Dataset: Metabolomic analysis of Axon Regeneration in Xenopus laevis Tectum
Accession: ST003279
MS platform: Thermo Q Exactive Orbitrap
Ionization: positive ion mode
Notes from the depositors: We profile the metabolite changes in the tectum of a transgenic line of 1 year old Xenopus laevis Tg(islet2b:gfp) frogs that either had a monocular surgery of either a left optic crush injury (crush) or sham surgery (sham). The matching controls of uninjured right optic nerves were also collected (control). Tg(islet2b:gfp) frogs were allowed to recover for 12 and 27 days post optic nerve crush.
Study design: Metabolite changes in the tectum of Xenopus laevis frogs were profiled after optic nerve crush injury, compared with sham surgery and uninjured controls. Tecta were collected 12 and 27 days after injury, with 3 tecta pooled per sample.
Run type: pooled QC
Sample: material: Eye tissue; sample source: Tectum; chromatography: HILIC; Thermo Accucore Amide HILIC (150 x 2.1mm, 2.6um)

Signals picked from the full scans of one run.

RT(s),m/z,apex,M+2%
265,138.1121,4.8e4,-
265,110.0601,3.8e4,-
267,98.0966,1.5e5,-
267,268.1745,5.2e4,-
267,322.2941,4.2e4,-
267,241.0248,3.8e4,-
267,621.8925,3.5e4,-
268,236.1849,4.0e4,-
268,209.1207,3.9e4,-
268,286.2366,3.7e4,-
268,99.0555,3.5e4,-
269,907.5601,5.1e4,-
269,164.1065,3.6e4,-
270,124.0755,2.3e5,-
270,85.0764,1.9e5,-
270,196.1439,1.5e5,-
270,75.0939,1.1e5,-
270,319.1353,6.9e4,-
270,446.2581,6.7e4,-
270,363.1612,5.1e4,-
270,490.2840,5.1e4,-
270,156.1127,4.8e4,-
270,121.0161,4.6e4,-
270,353.1845,4.6e4,-
270,643.9051,4.4e4,-
270,776.4851,3.4e4,-
270,236.1484,3.2e4,-
271,141.1131,5.0e4,-
271,111.0553,3.5e4,-
271,75.0557,2.9e4,-
272,77.0714,1.2e5,-
272,96.0275,3.1e4,-
273,206.1017,1.5e5,-
273,112.1120,6.5e4,-
273,165.1117,4.0e4,-
273,128.0704,3.8e4,-
274,82.0655,2.2e5,-
274,103.0585,1.2e5,-
275,104.1350,2.4e5,-
275,148.1134,2.1e5,-
275,278.0662,1.8e5,-
275,104.0876,1.5e5,-
275,240.1433,1.3e5,-
275,148.0963,1.3e5,-
275,599.3776,5.4e4,-
276,83.0563,1.8e5,-
276,789.3875,6.2e4,-
276,324.2271,5.7e4,-
276,284.0979,3.6e4,-
278,87.7012,4.5e4,-
278,81.0464,3.8e4,-
278,80.0373,3.1e4,-
279,84.0578,4.3e5,-
279,83.0637,6.7e4,-
279,476.3044,3.6e4,-
280,106.0526,7.9e4,-
280,83.0526,6.9e4,-
280,203.9948,5.4e4,-
280,200.1637,4.2e4,-
280,239.1481,3.9e4,-
281,212.9853,5.8e4,-
281,123.0682,4.6e4,-
283,168.1225,1.8e5,-
283,74.0985,8.0e4,-
283,115.0502,6.3e4,-
283,257.0208,5.7e4,-
285,148.1135,3.9e5,-
285,147.1172,1.1e5,-
285,104.7045,8.9e4,-
285,208.2094,8.7e4,-
285,305.3022,7.3e4,-
285,497.3413,7.0e4,-
285,388.2528,6.4e4,-
285,211.1727,3.8e4,-
285,73.0765,2.7e4,-
286,213.9821,1.4e5,-
286,76.0761,1.0e5,-
286,198.0031,8.9e4,-
286,100.0760,6.6e4,-
286,266.1952,6.6e4,-
286,195.0049,6.5e4,-
286,154.1221,5.9e4,-
286,88.0509,5.1e4,-
286,156.1015,4.9e4,-
286,87.7088,4.5e4,-
287,104.1237,2.6e5,-
287,104.1680,1.5e5,-
287,103.9938,1.4e5,-
287,107.1146,1.2e5,-
287,106.0456,9.4e4,-
287,324.1500,9.2e4,-
287,687.4294,8.5e4,-
287,103.5141,7.5e4,-
287,164.1430,6.7e4,-
290,206.1017,1.6e5,-
290,167.1538,1.6e5,-
290,192.1224,1.0e5,-
290,140.1429,7.9e4,-
290,174.1119,7.7e4,-
290,83.0679,6.4e4,-
290,164.1066,5.6e4,-
290,131.1176,5.5e4,-
290,162.1119,5.2e4,-
290,240.0269,4.7e4,-
291,196.0033,4.0e5,-
291,256.2989,3.8e5,-
291,196.2053,2.9e5,-
291,253.2113,2.0e5,-
291,168.1126,1.5e5,-
291,318.2910,1.5e5,-
291,164.1276,1.2e5,-
291,207.1122,1.1e5,-
291,199.9984,1.1e5,-
291,286.3368,1.1e5,-
291,87.7061,7.9e4,-
291,789.3747,7.9e4,-
291,337.1452,7.9e4,-
291,241.0247,6.0e4,-
291,131.0812,5.8e4,-
291,268.1744,5.6e4,-
291,176.1276,5.1e4,-
291,81.0438,4.2e4,-
291,269.2142,3.5e4,-
292,173.1279,4.6e5,-
292,176.1639,4.0e5,-
292,120.1018,3.8e5,-
292,148.1328,3.7e5,-
292,278.0662,3.0e5,-
292,120.0806,2.9e5,-
292,115.1229,2.5e5,-
292,182.1898,2.4e5,-
292,245.1796,2.3e5,-
292,278.2316,1.9e5,-
292,302.1951,1.8e5,-
292,136.0614,1.7e5,-
292,336.2732,1.6e5,-
292,150.1273,1.6e5,-
292,196.1439,1.6e5,-
292,203.9949,1.3e5,-
292,130.0972,1.3e5,-
292,96.0576,1.2e5,-
292,261.1299,1.2e5,-
292,87.7059,1.0e5,-
292,216.1951,9.9e4,-
292,121.0680,9.2e4,-
292,87.7032,9.0e4,-
292,110.0965,8.9e4,-
292,169.1694,8.9e4,-
292,87.7040,8.7e4,-
292,140.1066,8.4e4,-
292,172.1326,8.4e4,-
292,169.1330,8.2e4,-
292,87.7024,8.2e4,-
292,191.1271,7.6e4,-
292,789.3393,7.5e4,-
292,87.7022,7.2e4,-
292,126.0912,7.2e4,-
292,140.1259,7.1e4,-
292,258.1691,6.9e4,-
292,309.2453,6.7e4,-
292,123.0915,6.6e4,-
292,275.2571,6.4e4,-
292,294.2265,6.1e4,-
292,316.2107,5.6e4,-
292,86.0604,5.5e4,-
292,220.1173,5.4e4,-
292,252.1877,5.2e4,-
292,169.0966,5.1e4,-
293,136.1117,3.6e5,-
293,104.1181,3.1e5,-
293,114.1277,2.2e5,-
293,124.1119,2.1e5,-
293,104.0928,1.7e5,-
293,108.0808,1.4e5,-
293,238.1641,8.4e4,-
293,182.1382,8.1e4,-
293,150.0909,7.6e4,-
293,128.1067,7.1e4,-
293,350.3252,7.1e4,-
293,83.0683,7.0e4,-
293,136.0754,6.9e4,-
293,227.0332,5.2e4,-
293,180.1588,5.1e4,-
293,236.1848,4.1e4,-
294,104.0965,3.4e5,-
294,98.0714,3.7e4,-
295,104.0707,9.9e4,-
296,104.0883,1.6e5,-
296,139.1187,9.0e4,-
296,109.0760,6.0e4,-
299,81.9882,3.6e5,-
300,256.2991,4.3e5,-
300,207.2062,4.1e5,-
300,265.1109,2.8e5,-
300,245.1797,2.0e5,-
300,271.1297,1.9e5,-
300,96.9220,1.5e5,-
300,329.3153,1.3e5,-
300,158.9636,1.2e5,-
300,147.9833,1.2e5,-
